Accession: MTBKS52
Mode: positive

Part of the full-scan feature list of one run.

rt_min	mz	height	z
5.14	393.215	4.1e1	-
5.14	186.967	2.6e1	-
5.14	112.016	2.5e1	-
5.15	875.222	1.9e1	-
5.16	100.513	1.3e1	-
5.16	773.598	1.0e1	-
5.18	799.189	1.0e2	-
5.18	639.204	9.6e1	-
5.18	128.957	5.9e1	-
5.21	357.140	6.0e1	-
5.22	111.021	5.3e1	-
5.22	137.065	1.0e1	-
5.23	209.162	9.5e1	-
5.23	741.200	3.3e1	-
5.23	191.148	5.0e1	-
5.23	579.138	1.6e1	-
5.24	105.033	4.4e1	-
5.24	123.048	3.9e1	-
5.24	110.020	1.2e1	-
5.24	114.077	1.1e1	-
5.25	452.005	1.6e1	-
5.28	522.256	7.2e1	-
5.28	541.148	2.0e1	-
5.29	989.018	2.2e1	-
5.29	1042.211	1.9e1	-
5.29	496.704	1.4e1	-
5.29	588.088	1.0e2	-
5.29	595.132	1.2e1	-
5.30	1041.193	4.3e1	-
5.31	831.269	1.6e1	-
5.34	158.969	1.0e2	-
5.34	469.052	3.5e1	-
5.34	417.269	1.7e1	-
5.34	764.327	1.2e1	-
5.35	133.107	9.9e1	-
5.35	416.267	2.7e1	-
5.36	801.221	3.1e1	-
5.37	110.019	1.7e1	-
5.37	853.309	9.1e0	-
5.39	100.511	1.4e1	-
